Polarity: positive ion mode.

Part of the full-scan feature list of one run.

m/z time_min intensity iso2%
112.967 13.96 1.4e1 -
103.959 13.96 1.1e1 -
119.957 13.96 9.1e0 -
147.930 13.98 1.8e1 -
114.961 13.98 1.5e1 -
468.382 13.98 7.1e0 -
149.933 13.99 2.1e1 -
102.094 13.99 1.3e1 -
641.468 13.99 1.1e1 -
575.416 13.99 8.1e0 -
242.887 14.01 1.2e1 -
393.804 14.01 8.1e0 -
280.261 14.01 7.1e0 -
172.985 14.03 1.5e1 -
927.234 14.03 1.1e1 -
215.883 14.03 9.5e0 -
729.536 14.03 9.1e0 -
509.400 14.05 2.0e1 -
554.452 14.05 1.8e1 -
598.474 14.05 1.5e1 -
187.923 14.05 1.3e1 -
102.509 14.05 1.3e1 -
184.929 14.05 9.2e0 -
102.966 14.05 9.1e0 -
100.074 14.05 8.1e0 -
239.887 14.05 7.1e0 -
112.517 14.06 2.0e1 -
528.424 14.06 1.1e1 -
616.478 14.08 1.2e1 -
496.170 14.10 2.3e1 -
286.907 14.10 1.3e1 -
422.379 14.10 1.3e1 -
480.149 14.10 1.2e1 -
119.963 14.10 1.1e1 -
465.378 14.11 1.6e1 -
153.125 14.11 1.2e1 -
380.333 14.11 1.0e1 -
105.959 14.11 5.1e0 -
438.377 14.13 2.2e1 -
113.014 14.13 1.7e1 -
352.314 14.13 1.2e1 -
487.105 14.13 1.1e1 -
834.582 14.13 1.0e1 -
100.194 14.13 7.1e0 -
377.327 14.15 1.8e1 -
760.557 14.15 1.1e1 -
641.483 14.15 1.1e1 -
628.502 14.15 1.0e1 -
660.514 14.15 9.1e0 -
541.442 14.15 8.4e0 -
106.907 14.15 7.1e0 -
747.577 14.16 1.8e1 -
108.515 14.16 1.8e1 -
730.561 14.16 1.4e1 -
124.965 14.16 8.6e0 -
497.421 14.16 8.4e0 -
100.085 14.16 6.1e0 -
183.963 14.18 1.7e1 -
144.989 14.18 1.4e1 -
119.956 14.18 1.0e1 -
172.990 14.18 8.1e0 -
100.101 14.18 7.1e0 -
102.014 14.18 5.6e0 -
408.365 14.20 1.8e1 -
660.500 14.20 9.7e0 -
108.908 14.20 9.1e0 -
424.367 14.20 8.4e0 -
244.882 14.22 2.4e1 -
452.394 14.22 1.5e1 -
377.320 14.22 1.4e1 -
252.856 14.22 1.2e1 -
158.959 14.22 1.2e1 -
114.074 14.22 8.1e0 -
170.097 14.22 7.1e0 -
187.925 14.23 2.1e1 -
185.921 14.23 9.1e0 -
111.974 14.23 8.3e0 -
149.934 14.25 2.6e1 -
103.961 14.25 1.4e1 -
656.284 14.25 8.1e0 -
391.282 14.27 1.6e1 -
242.889 14.27 8.1e0 -
261.878 14.27 6.1e0 -
147.939 14.28 2.6e1 -
584.477 14.28 1.9e1 -
391.817 14.28 1.1e1 -
137.961 14.28 1.0e1 -
125.968 14.28 8.1e0 -
364.335 14.28 8.1e0 -
100.955 14.30 2.3e1 -
281.048 14.30 1.4e1 -
468.381 14.30 1.3e1 -
158.965 14.30 1.2e1 -
142.993 14.32 2.0e1 -
183.960 14.32 1.5e1 -
392.284 14.32 1.1e1 -
440.340 14.32 9.4e0 -
540.441 14.33 2.3e1 -
137.965 14.33 1.5e1 -
100.349 14.33 8.1e0 -
246.872 14.35 1.6e1 -
114.966 14.35 9.1e0 -
113.011 14.35 8.1e0 -
114.959 14.37 1.2e1 -
746.558 14.39 2.3e1 -
281.052 14.39 1.4e1 -
452.386 14.40 2.4e1 -
128.031 14.40 1.2e1 -
716.559 14.40 1.1e1 -
409.367 14.40 7.1e0 -
422.372 14.42 1.7e1 -
285.910 14.42 9.1e0 -
188.973 14.42 6.1e0 -
365.807 14.42 5.1e0 -
284.911 14.44 2.2e1 -
135.971 14.44 2.0e1 -
686.522 14.44 1.7e1 -
252.858 14.44 1.3e1 -
378.340 14.44 1.3e1 -
281.243 14.44 5.1e0 -
654.264 14.44 5.1e0 -
746.542 14.45 1.3e1 -
119.958 14.45 1.1e1 -
144.985 14.45 9.9e0 -
659.518 14.47 1.9e1 -
394.349 14.47 1.2e1 -
149.931 14.49 2.4e1 -
114.954 14.50 1.4e1 -
183.962 14.52 1.8e1 -
112.514 14.52 1.5e1 -
717.555 14.52 5.1e0 -
246.875 14.54 1.3e1 -
540.447 14.54 1.1e1 -
153.127 14.54 1.1e1 -
297.079 14.56 1.8e1 -
422.379 14.56 1.2e1 -
186.920 14.56 8.1e0 -
282.212 14.56 7.1e0 -
108.907 14.56 7.1e0 -
112.969 14.57 1.2e1 -
528.408 14.57 1.0e1 -
377.333 14.57 8.1e0 -
114.074 14.57 7.2e0 -
472.435 14.59 1.5e1 -
128.031 14.61 1.3e1 -
458.415 14.62 1.4e1 -
328.262 14.62 7.1e0 -
313.909 14.66 1.4e1 -
100.956 14.66 1.4e1 -
758.236 14.67 8.0e0 -
444.397 14.67 6.1e0 -
244.888 14.69 2.1e1 -
149.928 14.69 2.0e1 -
496.423 14.69 1.5e1 -
408.366 14.69 1.2e1 -
183.966 14.69 1.2e1 -
465.372 14.69 1.1e1 -
510.442 14.69 1.1e1 -
181.921 14.69 9.2e0 -
482.402 14.71 2.6e1 -
156.989 14.71 9.1e0 -
184.927 14.71 9.1e0 -
186.980 14.73 2.3e1 -
142.990 14.73 2.2e1 -
366.322 14.73 1.2e1 -
170.096 14.73 1.0e1 -
498.408 14.73 9.1e0 -
466.411 14.73 9.1e0 -
185.984 14.73 8.1e0 -
572.464 14.73 8.1e0 -
364.336 14.73 5.1e0 -
282.224 14.73 5.1e0 -
144.981 14.74 1.1e1 -
185.926 14.74 9.1e0 -
171.151 14.74 9.1e0 -
102.006 14.74 8.0e0 -
672.515 14.74 7.1e0 -
281.245 14.74 5.1e0 -
333.299 14.74 5.1e0 -
112.963 14.76 8.1e0 -
293.882 14.78 1.1e1 -
106.911 14.78 8.5e0 -
128.028 14.78 8.1e0 -
105.957 14.79 6.1e0 -
149.026 14.81 1.8e1 -
393.800 14.81 1.3e1 -
702.533 14.83 2.1e1 -
394.341 14.83 1.2e1 -
100.289 14.83 1.1e1 -
272.877 14.84 7.1e0 -
111.520 14.86 2.6e1 -
510.426 14.86 1.2e1 -
228.189 14.86 7.1e0 -
112.518 14.88 1.4e1 -
540.452 14.90 1.4e1 -
315.815 14.90 8.1e0 -
247.879 14.91 1.6e1 -
133.929 14.91 1.2e1 -
715.205 14.93 1.0e1 -
512.405 14.93 7.1e0 -
571.453 14.96 1.6e1 -
179.068 14.96 1.0e1 -
113.014 14.98 1.8e1 -
236.167 14.98 9.1e0 -
184.922 15.00 7.1e0 -
272.888 15.00 6.3e0 -
438.376 15.01 1.7e1 -
366.313 15.01 8.1e0 -
128.031 15.01 8.1e0 -
126.964 15.01 5.9e0 -
137.965 15.03 2.0e1 -
172.984 15.03 1.8e1 -
158.973 15.03 1.5e1 -
114.959 15.03 1.3e1 -
171.145 15.03 1.2e1 -
112.965 15.05 1.5e1 -
615.489 15.05 1.4e1 -
747.567 15.05 8.1e0 -
246.878 15.07 1.8e1 -
102.127 15.07 1.4e1 -
584.474 15.07 6.1e0 -
103.958 15.08 1.9e1 -
102.007 15.08 1.0e1 -
458.757 15.10 9.1e0 -
509.406 15.10 8.1e0 -
248.865 15.10 7.1e0 -
286.910 15.13 2.4e1 -
156.989 15.13 1.7e1 -
615.474 15.13 1.3e1 -
100.398 15.13 1.2e1 -
760.551 15.13 9.1e0 -
183.960 15.15 2.4e1 -
380.330 15.15 1.0e1 -
377.323 15.15 7.1e0 -
338.342 15.17 2.6e1 -
302.900 15.17 1.5e1 -
270.282 15.17 1.5e1 -
215.886 15.17 1.4e1 -
291.880 15.17 1.4e1 -
512.418 15.17 8.3e0 -
159.967 15.17 6.7e0 -
402.810 15.18 1.4e1 -
716.540 15.18 1.3e1 -
572.423 15.18 1.3e1 -
102.013 15.18 1.0e1 -
483.409 15.18 1.0e1 -
108.513 15.20 1.7e1 -
114.962 15.20 1.6e1 -
598.466 15.20 8.1e0 -
109.513 15.22 1.3e1 -
356.831 15.22 1.2e1 -
498.391 15.22 1.0e1 -
242.879 15.22 9.2e0 -
286.905 15.24 2.2e1 -
759.218 15.24 1.7e1 -
440.355 15.24 1.4e1 -
282.220 15.24 1.1e1 -
287.898 15.24 7.1e0 -
247.872 15.25 2.1e1 -
105.958 15.25 1.1e1 -
170.098 15.27 1.7e1 -
149.025 15.27 1.6e1 -
427.375 15.29 2.6e1 -
528.398 15.29 1.7e1 -
119.958 15.30 2.0e1 -
116.965 15.30 1.7e1 -
584.469 15.32 1.3e1 -
352.311 15.32 8.1e0 -
702.543 15.34 2.7e1 -
228.195 15.34 1.2e1 -
102.506 15.35 2.3e1 -
716.199 15.35 1.6e1 -
571.193 15.35 1.6e1 -
102.962 15.35 1.2e1 -
108.906 15.35 1.2e1 -
303.902 15.35 1.0e1 -
270.279 15.37 1.7e1 -
106.908 15.37 1.7e1 -
402.817 15.37 1.4e1 -
283.271 15.37 1.2e1 -
100.202 15.37 1.1e1 -
482.398 15.39 2.5e1 -
313.905 15.39 1.7e1 -
136.020 15.39 1.6e1 -
366.322 15.39 1.2e1 -
100.758 15.39 1.1e1 -
108.516 15.41 2.0e1 -
536.171 15.41 1.6e1 -
540.437 15.41 1.0e1 -
425.371 15.41 6.1e0 -
715.189 15.42 2.2e1 -
141.983 15.42 2.0e1 -
102.008 15.42 1.6e1 -
118.962 15.42 1.1e1 -
102.090 15.44 2.5e1 -
452.392 15.44 2.0e1 -
112.518 15.44 1.5e1 -
334.310 15.44 1.5e1 -
659.498 15.44 1.3e1 -
498.396 15.44 1.1e1 -
730.561 15.44 1.1e1 -
236.167 15.46 1.6e1 -
482.832 15.46 1.1e1 -
686.194 15.46 9.1e0 -
725.612 15.46 7.1e0 -
172.985 15.47 2.2e1 -
153.128 15.47 1.2e1 -
158.964 15.47 1.0e1 -
146.973 15.49 1.7e1 -
283.253 15.49 7.3e0 -
200.975 15.49 7.1e0 -
274.276 15.51 2.5e1 -
108.910 15.51 1.5e1 -
100.157 15.51 1.3e1 -
274.896 15.51 1.1e1 -
284.283 15.51 1.0e1 -
394.339 15.51 1.0e1 -
717.198 15.51 6.1e0 -
215.890 15.51 5.1e0 -
103.960 15.52 2.4e1 -
791.230 15.54 1.4e1 -
482.403 15.56 2.6e1 -
228.198 15.58 1.4e1 -
114.958 15.58 1.2e1 -
537.175 15.58 1.1e1 -
244.882 15.59 2.2e1 -
584.461 15.59 7.1e0 -
415.304 15.59 6.8e0 -
447.336 15.59 5.1e0 -
536.167 15.61 1.4e1 -
829.506 15.61 8.1e0 -
465.379 15.61 8.1e0 -
137.962 15.61 7.0e0 -
808.239 15.61 6.1e0 -
452.387 15.63 1.9e1 -
109.513 15.63 9.1e0 -
746.545 15.63 8.5e0 -
171.147 15.66 2.2e1 -
571.460 15.66 1.5e1 -
340.347 15.66 1.5e1 -
487.356 15.66 1.1e1 -
291.248 15.66 1.0e1 -
832.252 15.66 7.1e0 -
482.839 15.68 1.7e1 -
297.080 15.68 1.4e1 -
572.439 15.68 1.4e1 -
659.515 15.68 1.3e1 -
684.212 15.68 9.7e0 -
313.902 15.68 7.8e0 -
616.480 15.68 6.1e0 -
335.280 15.69 1.5e1 -
241.886 15.71 2.6e1 -
406.330 15.71 2.5e1 -
759.219 15.71 2.4e1 -
761.225 15.71 1.8e1 -
246.874 15.71 1.7e1 -
429.402 15.71 1.7e1 -
302.895 15.71 1.4e1 -
153.124 15.71 1.2e1 -
377.323 15.71 1.1e1 -
102.005 15.71 9.0e0 -
106.905 15.73 1.5e1 -
112.517 15.73 1.5e1 -
172.985 15.73 1.5e1 -
146.982 15.75 1.9e1 -
527.439 15.75 1.4e1 -
415.388 15.75 1.3e1 -
240.888 15.75 1.2e1 -
343.803 15.75 1.0e1 -
142.096 15.75 9.1e0 -
333.296 15.75 6.1e0 -
106.909 15.76 1.8e1 -
536.160 15.76 1.7e1 -
519.135 15.76 1.3e1 -
684.191 15.76 1.0e1 -
454.370 15.78 1.5e1 -
401.292 15.78 8.1e0 -
170.094 15.80 2.4e1 -
244.887 15.80 2.4e1 -
927.265 15.80 1.8e1 -
102.130 15.80 1.7e1 -
483.396 15.80 1.3e1 -
256.258 15.80 1.3e1 -
241.888 15.81 2.2e1 -
228.194 15.81 1.7e1 -
270.282 15.81 1.3e1 -
153.127 15.81 1.0e1 -
103.083 15.81 1.0e1 -
122.083 15.81 5.1e0 -
759.210 15.83 2.1e1 -
291.253 15.83 1.2e1 -
286.907 15.83 1.2e1 -
100.406 15.83 5.1e0 -
396.325 15.85 1.6e1 -
186.983 15.86 2.1e1 -
352.311 15.86 1.6e1 -
142.990 15.86 1.3e1 -
272.272 15.86 1.3e1 -
247.878 15.86 1.2e1 -
832.216 15.86 6.1e0 -
